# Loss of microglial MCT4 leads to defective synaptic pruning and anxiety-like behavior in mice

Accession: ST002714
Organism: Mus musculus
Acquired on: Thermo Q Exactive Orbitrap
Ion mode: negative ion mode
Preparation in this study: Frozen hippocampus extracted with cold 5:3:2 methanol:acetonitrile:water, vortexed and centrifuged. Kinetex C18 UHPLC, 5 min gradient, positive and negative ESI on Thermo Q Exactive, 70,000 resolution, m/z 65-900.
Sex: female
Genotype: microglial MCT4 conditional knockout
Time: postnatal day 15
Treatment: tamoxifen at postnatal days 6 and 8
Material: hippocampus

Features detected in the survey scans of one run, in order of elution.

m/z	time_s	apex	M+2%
194.907	45	9.7e4	-
342.825	45	9.4e4	-
272.901	45	8.9e4	-
166.935	45	8.6e4	-
448.790	45	6.9e4	-
222.885	45	6.5e4	-
382.818	45	6.2e4	-
304.869	45	5.8e4	-
326.909	45	5.5e4	-
342.883	45	5.4e4	-
86.984	45	5.3e4	-
198.905	45	5.3e4	-
72.968	45	5.2e4	-
182.988	45	5.2e4	-
320.843	45	4.9e4	-
152.977	45	4.7e4	-
262.878	45	4.4e4	-
288.896	45	4.3e4	-
358.799	45	3.2e4	-
95.984	45	3.2e4	-
408.854	45	3.0e4	-
424.829	45	2.9e4	-
208.922	45	2.8e4	-
256.927	45	2.6e4	-
368.919	45	2.5e4	-
214.939	45	1.9e4	-
159.113	45	1.3e4	-
234.923	46	9.8e4	-
304.849	46	7.4e4	-
176.983	46	7.1e4	-
288.932	46	6.9e4	-
370.878	46	5.3e4	-
328.867	46	5.3e4	-
198.962	46	4.9e4	-
218.949	46	4.8e4	-
384.893	46	4.5e4	-
358.857	46	4.4e4	-
344.841	46	4.1e4	-
290.890	46	4.1e4	-
168.951	46	3.8e4	-
400.867	46	3.6e4	-
354.904	46	3.5e4	-
274.917	46	3.4e4	-
272.958	46	2.9e4	-
356.862	46	2.7e4	-
266.893	46	2.5e4	-
402.847	46	2.3e4	-
454.839	46	2.3e4	-
388.851	46	2.2e4	-
126.994	46	1.9e4	-
264.934	46	1.9e4	-
258.942	46	1.6e4	-
299.006	46	1.4e4	-
304.906	46	8.7e4	-
318.921	46	7.3e4	-
302.948	46	5.9e4	-
213.085	46	5.9e4	-
332.901	46	5.3e4	-
386.852	46	4.5e4	-
386.909	46	4.0e4	-
316.927	46	3.3e4	-
370.935	46	2.6e4	-
372.893	46	2.5e4	-
314.969	46	2.4e4	-
468.854	46	2.4e4	-
286.974	46	2.2e4	-
328.984	46	2.1e4	-
452.880	46	2.1e4	-
470.870	46	2.0e4	-
318.885	46	1.6e4	-
356.919	46	1.5e4	-
344.958	46	9.4e4	-
330.942	46	7.7e4	-
402.883	46	4.0e4	-
430.878	46	3.5e4	-
484.886	46	3.2e4	-
412.945	46	2.7e4	-
468.912	46	2.3e4	-
484.828	46	2.2e4	-
500.860	46	2.1e4	-
482.928	46	2.1e4	-
482.870	46	2.0e4	-
566.831	46	1.9e4	-
384.951	46	1.9e4	-
331.000	46	1.9e4	-
348.915	46	1.6e4	-
496.907	46	1.3e4	-
552.874	46	1.2e4	-
263.012	47	7.6e4	-
346.974	47	7.1e4	-
442.935	47	6.4e4	-
428.919	47	5.5e4	-
444.951	47	4.7e4	-
526.897	47	4.5e4	-
248.997	47	4.4e4	-
400.925	47	3.7e4	-
416.899	47	3.7e4	-
446.909	47	3.0e4	-
510.922	47	3.0e4	-
426.961	47	2.9e4	-
